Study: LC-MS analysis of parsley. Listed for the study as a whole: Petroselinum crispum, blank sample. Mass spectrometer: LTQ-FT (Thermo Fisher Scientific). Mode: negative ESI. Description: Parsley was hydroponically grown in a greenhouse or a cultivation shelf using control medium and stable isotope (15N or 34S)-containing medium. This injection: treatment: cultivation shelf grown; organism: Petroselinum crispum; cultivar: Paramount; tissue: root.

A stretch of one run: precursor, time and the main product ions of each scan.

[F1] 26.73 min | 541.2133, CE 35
mass=318.043, height=3; mass=495.308, height=100; mass=523.108, height=5

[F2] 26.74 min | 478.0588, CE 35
mass=195.990, height=4; mass=281.108, height=6; mass=294.271, height=4; mass=350.143, height=18; mass=366.175, height=8; mass=382.115, height=8; mass=394.173, height=49; mass=395.183, height=11; mass=412.142, height=25; mass=413.255, height=6; mass=416.183, height=6; mass=426.110, height=9; mass=432.071, height=6; mass=434.196, height=5; mass=441.972, height=6; mass=444.170, height=8; mass=460.097, height=100; mass=461.185, height=23

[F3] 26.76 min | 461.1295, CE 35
mass=161.013, height=4; mass=285.134, height=12; mass=417.280, height=100; mass=443.263, height=14

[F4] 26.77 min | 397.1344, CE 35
mass=221.087, height=11; mass=235.174, height=3; mass=281.180, height=3; mass=304.116, height=2; mass=335.253, height=6; mass=337.122, height=10; mass=351.254, height=100; mass=353.272, height=30; mass=379.291, height=26

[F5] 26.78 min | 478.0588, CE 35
mass=338.127, height=4; mass=350.182, height=17; mass=351.204, height=4; mass=366.150, height=9; mass=368.304, height=6; mass=382.148, height=7; mass=394.142, height=39; mass=395.262, height=8; mass=412.194, height=27; mass=413.271, height=6; mass=426.223, height=9; mass=432.080, height=5; mass=434.186, height=4; mass=435.236, height=4; mass=442.143, height=10; mass=444.240, height=6; mass=460.086, height=100; mass=461.134, height=20

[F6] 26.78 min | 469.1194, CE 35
mass=144.998, height=20; mass=179.129, height=20; mass=201.222, height=9; mass=229.194, height=9; mass=276.995, height=12; mass=304.015, height=12; mass=307.141, height=17; mass=335.722, height=19; mass=341.259, height=82; mass=360.297, height=9; mass=377.381, height=12; mass=379.052, height=9; mass=412.251, height=10; mass=423.084, height=53; mass=425.201, height=100; mass=438.081, height=9; mass=449.928, height=9; mass=451.254, height=27

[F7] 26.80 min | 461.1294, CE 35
mass=161.080, height=4; mass=285.188, height=12; mass=417.279, height=100; mass=443.221, height=21

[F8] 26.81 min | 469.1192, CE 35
mass=144.935, height=17; mass=173.030, height=6; mass=179.080, height=15; mass=268.286, height=6; mass=287.010, height=12; mass=307.294, height=9; mass=317.173, height=7; mass=325.080, height=5; mass=339.105, height=12; mass=341.132, height=83; mass=368.272, height=18; mass=379.322, height=6; mass=408.270, height=23; mass=422.968, height=42; mass=425.263, height=100; mass=438.345, height=13; mass=450.206, height=11; mass=451.215, height=18

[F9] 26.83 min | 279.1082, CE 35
mass=85.082, height=6; mass=88.959, height=88; mass=99.089, height=6; mass=100.944, height=70; mass=112.939, height=91; mass=116.997, height=20; mass=118.993, height=100; mass=124.943, height=7; mass=131.008, height=24; mass=142.999, height=44; mass=148.854, height=13; mass=160.986, height=10; mass=178.971, height=19; mass=190.865, height=9; mass=232.967, height=12; mass=235.031, height=6; mass=261.055, height=17; mass=261.972, height=7

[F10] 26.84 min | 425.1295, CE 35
mass=156.928, height=7; mass=207.040, height=3; mass=321.139, height=15; mass=339.161, height=2; mass=365.141, height=85; mass=383.162, height=100; mass=407.200, height=6

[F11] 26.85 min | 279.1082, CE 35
mass=84.976, height=6; mass=86.954, height=9; mass=88.968, height=83; mass=94.998, height=9; mass=98.879, height=6; mass=100.959, height=65; mass=112.988, height=79; mass=114.947, height=9; mass=117.013, height=24; mass=118.980, height=100; mass=125.046, height=5; mass=131.009, height=35; mass=142.933, height=32; mass=161.141, height=11; mass=179.075, height=9; mass=233.010, height=16; mass=261.088, height=30; mass=262.094, height=8

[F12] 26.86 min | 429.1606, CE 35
mass=369.165, height=5; mass=383.213, height=100; mass=384.848, height=2; mass=411.329, height=5

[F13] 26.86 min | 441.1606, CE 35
mass=310.997, height=3; mass=395.216, height=100; mass=423.193, height=3

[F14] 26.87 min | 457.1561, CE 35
mass=310.262, height=2; mass=341.232, height=4; mass=342.286, height=10; mass=359.267, height=4; mass=369.220, height=4; mass=411.099, height=100; mass=413.268, height=2

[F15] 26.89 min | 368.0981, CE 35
mass=159.984, height=8; mass=162.015, height=15; mass=206.040, height=100

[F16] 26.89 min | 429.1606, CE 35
mass=369.185, height=2; mass=383.268, height=100; mass=411.279, height=3

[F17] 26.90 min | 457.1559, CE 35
mass=328.306, height=3; mass=341.072, height=6; mass=342.354, height=15; mass=359.237, height=5; mass=369.268, height=5; mass=411.143, height=100; mass=412.467, height=3; mass=413.273, height=7; mass=438.742, height=5

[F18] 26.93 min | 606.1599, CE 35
mass=179.104, height=8; mass=210.143, height=13; mass=254.154, height=83; mass=272.068, height=100; mass=314.272, height=2; mass=333.064, height=16; mass=444.167, height=28; mass=477.250, height=39; mass=587.645, height=7; mass=588.314, height=65

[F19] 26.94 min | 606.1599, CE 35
mass=179.112, height=10; mass=210.080, height=8; mass=254.098, height=72; mass=255.158, height=7; mass=272.117, height=100; mass=273.182, height=11; mass=333.095, height=17; mass=334.117, height=3; mass=444.229, height=24; mass=445.291, height=8; mass=477.223, height=38; mass=478.246, height=8; mass=588.207, height=71; mass=589.285, height=18

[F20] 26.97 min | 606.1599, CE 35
mass=179.032, height=11; mass=210.112, height=12; mass=254.069, height=71; mass=272.086, height=100; mass=333.168, height=22; mass=426.168, height=3; mass=444.167, height=23; mass=477.170, height=45; mass=588.206, height=89

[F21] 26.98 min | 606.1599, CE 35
mass=179.028, height=13; mass=210.132, height=10; mass=254.136, height=71; mass=255.160, height=6; mass=272.110, height=100; mass=273.174, height=17; mass=333.165, height=16; mass=444.157, height=32; mass=445.182, height=5; mass=477.292, height=25; mass=478.333, height=9; mass=588.213, height=78; mass=589.258, height=23

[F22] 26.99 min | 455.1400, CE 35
mass=159.958, height=2; mass=174.985, height=11; mass=193.142, height=2; mass=240.805, height=2; mass=276.210, height=4; mass=279.047, height=4; mass=309.371, height=2; mass=323.364, height=8; mass=337.192, height=3; mass=339.284, height=47; mass=341.347, height=6; mass=347.150, height=3; mass=369.232, height=9; mass=370.950, height=4; mass=408.086, height=3; mass=409.223, height=9; mass=411.280, height=100; mass=437.181, height=6

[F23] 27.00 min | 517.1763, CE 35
mass=243.062, height=18; mass=262.200, height=16; mass=333.195, height=19; mass=355.180, height=35; mass=364.147, height=17; mass=376.212, height=19; mass=377.203, height=21; mass=385.256, height=16; mass=389.339, height=28; mass=427.219, height=17; mass=430.970, height=22; mass=438.115, height=27; mass=455.319, height=21; mass=471.418, height=100; mass=473.225, height=29; mass=496.911, height=35; mass=499.249, height=50; mass=507.965, height=36

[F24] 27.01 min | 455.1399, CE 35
mass=175.059, height=4; mass=192.970, height=5; mass=279.249, height=6; mass=339.226, height=40; mass=341.017, height=5; mass=369.109, height=5; mass=409.109, height=6; mass=411.131, height=100; mass=435.106, height=2; mass=437.448, height=3

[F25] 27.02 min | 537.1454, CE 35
mass=167.053, height=9; mass=269.258, height=3; mass=329.191, height=100; mass=430.932, height=2; mass=451.218, height=2; mass=475.303, height=3; mass=490.315, height=5; mass=490.988, height=45; mass=519.004, height=6

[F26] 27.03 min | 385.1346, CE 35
mass=187.987, height=6; mass=205.041, height=12; mass=339.152, height=100

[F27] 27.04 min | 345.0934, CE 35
mass=213.135, height=100

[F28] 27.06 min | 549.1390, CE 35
mass=171.089, height=4; mass=214.970, height=3; mass=333.077, height=99; mass=387.017, height=2; mass=420.153, height=100; mass=531.014, height=6

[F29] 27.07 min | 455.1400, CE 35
mass=175.122, height=3; mass=236.235, height=7; mass=251.158, height=3; mass=267.182, height=3; mass=279.201, height=9; mass=280.169, height=3; mass=335.096, height=9; mass=338.003, height=4; mass=339.040, height=17; mass=340.244, height=14; mass=356.132, height=4; mass=365.991, height=4; mass=384.279, height=4; mass=410.247, height=27; mass=411.716, height=6; mass=412.320, height=100; mass=426.365, height=7; mass=437.805, height=6

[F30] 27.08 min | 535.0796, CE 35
mass=272.251, height=4; mass=345.316, height=3; mass=389.216, height=5; mass=407.279, height=24; mass=433.367, height=5; mass=439.292, height=10; mass=442.215, height=4; mass=451.184, height=35; mass=455.274, height=3; mass=460.322, height=4; mass=469.185, height=18; mass=473.126, height=14; mass=475.058, height=3; mass=483.148, height=34; mass=491.167, height=5; mass=499.356, height=4; mass=501.257, height=18; mass=517.122, height=100

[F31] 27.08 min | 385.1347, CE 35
mass=187.997, height=5; mass=204.997, height=18; mass=222.975, height=6; mass=339.229, height=100; mass=367.308, height=2

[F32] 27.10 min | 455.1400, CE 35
mass=174.933, height=2; mass=227.021, height=3; mass=273.034, height=3; mass=279.113, height=3; mass=306.254, height=2; mass=339.252, height=11; mass=340.189, height=7; mass=356.254, height=6; mass=364.139, height=4; mass=384.376, height=3; mass=393.422, height=2; mass=410.281, height=18; mass=411.200, height=7; mass=412.317, height=100; mass=419.976, height=4; mass=438.323, height=5

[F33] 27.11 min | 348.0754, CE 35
mass=112.942, height=8; mass=118.955, height=8; mass=123.916, height=41; mass=130.942, height=5; mass=143.010, height=7; mass=160.899, height=5; mass=167.937, height=100; mass=178.953, height=27; mass=192.232, height=3; mass=226.241, height=2; mass=301.208, height=11; mass=301.982, height=8; mass=304.043, height=4; mass=330.157, height=3

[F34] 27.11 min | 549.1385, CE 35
mass=171.067, height=7; mass=333.125, height=100; mass=413.998, height=2; mass=420.101, height=92; mass=428.459, height=4; mass=504.609, height=6; mass=505.497, height=3; mass=530.294, height=2; mass=531.128, height=5

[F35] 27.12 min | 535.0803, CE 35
mass=338.165, height=5; mass=363.203, height=4; mass=372.239, height=3; mass=389.148, height=3; mass=405.186, height=4; mass=407.320, height=20; mass=423.106, height=3; mass=433.124, height=8; mass=439.258, height=11; mass=451.141, height=40; mass=455.379, height=6; mass=469.322, height=14; mass=473.169, height=18; mass=483.143, height=25; mass=489.066, height=4; mass=491.154, height=11; mass=501.230, height=16; mass=517.083, height=100

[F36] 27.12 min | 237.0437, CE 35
mass=74.925, height=3; mass=136.888, height=100; mass=148.981, height=4; mass=175.054, height=3; mass=190.982, height=6; mass=193.033, height=3; mass=219.120, height=5; mass=221.132, height=5

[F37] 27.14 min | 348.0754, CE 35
mass=100.968, height=3; mass=112.913, height=9; mass=119.036, height=7; mass=123.995, height=52; mass=130.991, height=3; mass=142.906, height=10; mass=161.068, height=8; mass=167.928, height=100; mass=179.021, height=42; mass=276.238, height=2; mass=301.304, height=3; mass=302.270, height=15; mass=304.095, height=7; mass=329.205, height=2; mass=330.121, height=6

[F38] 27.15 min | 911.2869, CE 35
mass=351.233, height=13; mass=369.186, height=60; mass=411.268, height=100; mass=454.951, height=47; mass=551.503, height=17; mass=609.571, height=12; mass=615.771, height=56; mass=741.606, height=23; mass=750.490, height=12; mass=781.422, height=18; mass=810.360, height=26; mass=878.764, height=16; mass=892.672, height=14; mass=894.125, height=7

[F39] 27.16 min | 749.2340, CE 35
mass=369.131, height=42; mass=383.287, height=8; mass=411.211, height=100; mass=510.036, height=33; mass=511.289, height=24; mass=539.310, height=43; mass=553.389, height=35; mass=587.163, height=46; mass=614.579, height=23; mass=648.976, height=19; mass=663.256, height=41; mass=669.391, height=34; mass=687.191, height=13; mass=701.370, height=14; mass=704.989, height=39; mass=717.596, height=22; mass=719.521, height=30; mass=732.039, height=52

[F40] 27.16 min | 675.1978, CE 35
mass=218.804, height=43; mass=333.268, height=14; mass=380.456, height=18; mass=411.414, height=100; mass=417.164, height=42; mass=454.836, height=20; mass=503.503, height=45; mass=513.169, height=38; mass=557.339, height=48; mass=559.647, height=24; mass=583.068, height=27; mass=599.376, height=17; mass=629.249, height=25; mass=631.364, height=30; mass=639.027, height=14; mass=653.535, height=28; mass=657.455, height=17; mass=660.876, height=63

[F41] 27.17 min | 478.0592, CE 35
mass=281.138, height=5; mass=306.253, height=3; mass=322.204, height=5; mass=338.122, height=4; mass=350.181, height=20; mass=354.079, height=6; mass=366.212, height=7; mass=368.241, height=9; mass=382.245, height=10; mass=394.239, height=52; mass=412.210, height=34; mass=416.042, height=6; mass=426.185, height=8; mass=432.043, height=8; mass=434.291, height=3; mass=441.997, height=8; mass=444.196, height=6; mass=460.099, height=100

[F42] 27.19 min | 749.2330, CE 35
mass=351.295, height=10; mass=369.027, height=20; mass=411.186, height=100; mass=418.090, height=11; mass=454.212, height=13; mass=455.164, height=31; mass=583.129, height=4; mass=613.404, height=10; mass=644.153, height=4; mass=657.674, height=7; mass=662.532, height=21; mass=705.405, height=6; mass=719.435, height=28; mass=731.266, height=30

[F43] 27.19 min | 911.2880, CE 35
mass=278.252, height=10; mass=369.272, height=23; mass=371.172, height=11; mass=411.219, height=100; mass=419.460, height=11; mass=455.115, height=26; mass=570.543, height=5; mass=732.460, height=9; mass=735.555, height=6; mass=740.809, height=6; mass=778.430, height=12; mass=863.557, height=4; mass=865.501, height=23; mass=888.435, height=27; mass=892.805, height=16

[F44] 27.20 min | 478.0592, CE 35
mass=251.161, height=5; mass=306.200, height=5; mass=338.135, height=8; mass=350.220, height=20; mass=366.246, height=8; mass=368.187, height=5; mass=376.120, height=5; mass=382.182, height=8; mass=391.137, height=5; mass=394.241, height=61; mass=412.157, height=28; mass=416.138, height=9; mass=426.183, height=6; mass=432.194, height=8; mass=434.202, height=7; mass=442.112, height=8; mass=444.180, height=7; mass=460.093, height=100

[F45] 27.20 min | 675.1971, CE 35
mass=332.892, height=15; mass=364.374, height=5; mass=369.176, height=22; mass=381.299, height=12; mass=411.205, height=100; mass=455.032, height=8; mass=468.152, height=9; mass=505.134, height=10; mass=535.523, height=13; mass=552.712, height=6; mass=588.295, height=14; mass=589.295, height=8; mass=591.436, height=14; mass=593.216, height=11; mass=603.244, height=8; mass=628.924, height=5; mass=647.402, height=6; mass=657.037, height=7

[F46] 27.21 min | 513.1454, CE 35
mass=179.098, height=7; mass=189.053, height=65; mass=256.202, height=11; mass=291.097, height=22; mass=323.193, height=8; mass=341.108, height=100; mass=345.097, height=6; mass=346.307, height=13; mass=351.128, height=53; mass=383.155, height=8; mass=422.986, height=7; mass=426.923, height=6; mass=467.255, height=9; mass=469.421, height=7; mass=479.303, height=7; mass=483.847, height=7; mass=495.165, height=66; mass=496.430, height=8

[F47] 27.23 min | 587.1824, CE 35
mass=194.200, height=11; mass=316.060, height=33; mass=346.228, height=14; mass=351.416, height=23; mass=369.239, height=40; mass=397.303, height=95; mass=411.045, height=69; mass=471.095, height=97; mass=474.568, height=20; mass=495.366, height=33; mass=501.162, height=42; mass=509.141, height=15; mass=515.117, height=17; mass=541.218, height=20; mass=551.475, height=27; mass=566.376, height=33; mass=568.247, height=18; mass=569.401, height=100

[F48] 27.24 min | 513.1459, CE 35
mass=170.877, height=13; mass=189.103, height=36; mass=291.114, height=5; mass=313.292, height=4; mass=333.193, height=13; mass=341.294, height=100; mass=345.137, height=4; mass=351.247, height=28; mass=383.303, height=4; mass=409.147, height=5; mass=423.358, height=13; mass=427.219, height=6; mass=433.349, height=5; mass=451.175, height=3; mass=467.191, height=5; mass=469.310, height=18; mass=470.515, height=3; mass=495.280, height=48

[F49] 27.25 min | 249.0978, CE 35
mass=81.103, height=9; mass=125.169, height=7; mass=154.988, height=18; mass=161.060, height=56; mass=167.031, height=89; mass=174.935, height=44; mass=176.151, height=10; mass=188.976, height=18; mass=201.192, height=14; mass=202.259, height=17; mass=203.045, height=15; mass=204.991, height=100; mass=212.756, height=6; mass=219.003, height=20; mass=220.073, height=8; mass=221.078, height=21; mass=222.177, height=25; mass=231.048, height=96

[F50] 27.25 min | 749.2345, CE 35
mass=306.242, height=8; mass=369.406, height=12; mass=438.073, height=16; mass=443.274, height=93; mass=456.206, height=12; mass=465.289, height=38; mass=500.170, height=67; mass=504.766, height=23; mass=525.396, height=19; mass=551.948, height=8; mass=557.920, height=18; mass=621.214, height=25; mass=652.557, height=12; mass=662.239, height=43; mass=714.090, height=8; mass=732.340, height=100; mass=733.705, height=13

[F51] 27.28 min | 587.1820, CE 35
mass=237.999, height=27; mass=249.128, height=80; mass=293.036, height=33; mass=318.147, height=53; mass=324.300, height=26; mass=397.243, height=44; mass=411.062, height=60; mass=449.368, height=41; mass=465.566, height=34; mass=489.247, height=42; mass=507.497, height=32; mass=539.459, height=56; mass=543.399, height=32; mass=551.152, height=38; mass=557.603, height=34; mass=568.118, height=100; mass=569.550, height=81; mass=577.905, height=88

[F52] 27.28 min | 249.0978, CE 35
mass=137.104, height=7; mass=139.162, height=10; mass=145.012, height=20; mass=159.208, height=12; mass=161.067, height=97; mass=162.941, height=7; mass=165.080, height=7; mass=166.909, height=100; mass=177.211, height=8; mass=181.103, height=7; mass=188.982, height=14; mass=200.851, height=10; mass=202.992, height=38; mass=205.077, height=72; mass=217.085, height=10; mass=219.279, height=28; mass=221.213, height=35; mass=231.070, height=50

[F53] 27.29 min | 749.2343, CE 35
mass=288.287, height=50; mass=306.074, height=42; mass=398.874, height=68; mass=456.205, height=23; mass=479.220, height=21; mass=544.043, height=32; mass=575.240, height=59; mass=603.347, height=60; mass=621.015, height=24; mass=654.315, height=98; mass=656.569, height=38; mass=663.909, height=76; mass=669.103, height=26; mass=684.280, height=43; mass=686.054, height=100; mass=705.744, height=91; mass=714.117, height=50; mass=718.173, height=21

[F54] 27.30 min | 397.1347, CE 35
mass=241.046, height=44; mass=265.208, height=9; mass=282.035, height=3; mass=311.040, height=9; mass=332.816, height=2; mass=335.182, height=3; mass=351.161, height=100; mass=352.866, height=4; mass=379.274, height=7

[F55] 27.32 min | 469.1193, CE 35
mass=425.172, height=100

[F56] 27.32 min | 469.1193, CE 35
mass=425.178, height=69; mass=426.194, height=100

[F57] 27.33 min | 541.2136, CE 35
mass=495.333, height=100; mass=523.306, height=3

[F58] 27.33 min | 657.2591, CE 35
mass=248.842, height=21; mass=374.377, height=33; mass=377.176, height=39; mass=447.525, height=37; mass=495.423, height=37; mass=508.898, height=67; mass=522.974, height=100; mass=527.189, height=40; mass=536.233, height=24; mass=538.026, height=53; mass=540.421, height=20; mass=567.214, height=65; mass=570.889, height=24; mass=591.772, height=35; mass=610.909, height=48; mass=629.537, height=55; mass=639.204, height=40; mass=640.469, height=40

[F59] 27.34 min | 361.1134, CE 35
mass=112.969, height=3; mass=161.074, height=6; mass=178.995, height=100; mass=215.175, height=3; mass=225.025, height=37; mass=274.776, height=5; mass=301.285, height=4; mass=313.388, height=5; mass=314.261, height=14; mass=314.955, height=28; mass=316.883, height=6; mass=343.198, height=6

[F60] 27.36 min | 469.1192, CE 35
mass=425.171, height=100

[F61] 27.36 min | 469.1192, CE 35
mass=425.325, height=33; mass=426.204, height=100

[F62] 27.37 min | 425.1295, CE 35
mass=142.845, height=3; mass=157.091, height=6; mass=175.050, height=13; mass=207.167, height=19; mass=303.133, height=3; mass=307.302, height=6; mass=321.167, height=100; mass=332.878, height=2; mass=339.232, height=11; mass=353.333, height=2; mass=363.328, height=2; mass=365.204, height=27; mass=379.297, height=6; mass=380.375, height=2; mass=381.083, height=2; mass=383.187, height=5; mass=389.293, height=3; mass=407.258, height=30

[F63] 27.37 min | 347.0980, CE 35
mass=301.110, height=100

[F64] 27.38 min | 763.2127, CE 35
mass=523.167, height=4; mass=551.463, height=4; mass=623.451, height=2; mass=648.490, height=3; mass=654.633, height=4; mass=667.296, height=3; mass=682.573, height=7; mass=683.250, height=100; mass=715.150, height=6; mass=717.400, height=5; mass=719.444, height=6; mass=731.641, height=7; mass=733.798, height=4; mass=740.967, height=9; mass=754.094, height=19

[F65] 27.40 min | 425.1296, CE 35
mass=175.063, height=12; mass=201.184, height=2; mass=207.124, height=15; mass=303.249, height=3; mass=307.106, height=3; mass=321.227, height=100; mass=339.205, height=10; mass=365.222, height=19; mass=381.251, height=3; mass=383.308, height=9; mass=389.080, height=4; mass=407.238, height=28

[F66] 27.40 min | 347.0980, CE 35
mass=301.183, height=100

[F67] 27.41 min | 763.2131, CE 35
mass=437.098, height=2; mass=479.145, height=3; mass=539.553, height=7; mass=584.362, height=3; mass=591.373, height=5; mass=629.509, height=2; mass=634.395, height=2; mass=647.068, height=3; mass=683.192, height=100; mass=717.044, height=4; mass=718.861, height=3; mass=727.318, height=4

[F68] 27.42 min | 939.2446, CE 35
mass=425.155, height=100; mass=468.699, height=39; mass=483.433, height=4; mass=492.935, height=16; mass=791.552, height=17; mass=807.609, height=16; mass=861.612, height=5; mass=893.557, height=4; mass=894.758, height=4; mass=895.365, height=3

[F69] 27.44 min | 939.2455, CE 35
mass=425.264, height=100; mass=469.032, height=49; mass=482.400, height=8; mass=546.438, height=8; mass=592.112, height=6; mass=596.589, height=4; mass=719.401, height=5; mass=755.383, height=2; mass=773.382, height=4; mass=865.036, height=7; mass=894.007, height=3; mass=895.738, height=12; mass=907.632, height=4; mass=909.506, height=5; mass=921.531, height=5

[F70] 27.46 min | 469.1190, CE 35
mass=339.290, height=7; mass=353.244, height=72; mass=425.274, height=18; mass=426.264, height=59; mass=427.215, height=100

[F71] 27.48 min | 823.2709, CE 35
mass=253.305, height=4; mass=353.147, height=35; mass=469.092, height=17; mass=481.088, height=12; mass=523.345, height=17; mass=583.192, height=16; mass=613.381, height=5; mass=689.129, height=10; mass=743.068, height=13; mass=779.064, height=13; mass=793.463, height=100; mass=805.319, height=11; mass=808.226, height=65; mass=813.323, height=23

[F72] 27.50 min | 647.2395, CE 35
mass=221.136, height=10; mass=261.057, height=7; mass=316.198, height=8; mass=341.300, height=8; mass=353.263, height=100; mass=410.346, height=6; mass=414.157, height=15; mass=439.306, height=12; mass=510.964, height=9; mass=514.230, height=7; mass=567.183, height=7; mass=585.313, height=10; mass=596.834, height=12; mass=601.629, height=15; mass=603.260, height=29; mass=610.838, height=13; mass=627.240, height=7; mass=629.352, height=10

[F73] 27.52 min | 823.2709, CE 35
mass=315.024, height=7; mass=322.955, height=4; mass=352.985, height=2; mass=424.883, height=2; mass=451.473, height=2; mass=468.239, height=4; mass=548.907, height=3; mass=583.254, height=5; mass=613.377, height=9; mass=643.255, height=9; mass=665.232, height=4; mass=736.563, height=6; mass=761.379, height=2; mass=775.565, height=3; mass=779.109, height=8; mass=793.446, height=100; mass=796.987, height=4; mass=805.448, height=32

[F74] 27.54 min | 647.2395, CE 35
mass=248.855, height=13; mass=293.055, height=52; mass=353.190, height=100; mass=386.467, height=14; mass=438.953, height=9; mass=458.235, height=11; mass=515.090, height=7; mass=526.278, height=11; mass=529.410, height=11; mass=539.241, height=22; mass=567.194, height=12; mass=599.274, height=8; mass=610.468, height=13; mass=615.457, height=11; mass=616.627, height=33; mass=628.327, height=13; mass=629.298, height=37; mass=638.275, height=14
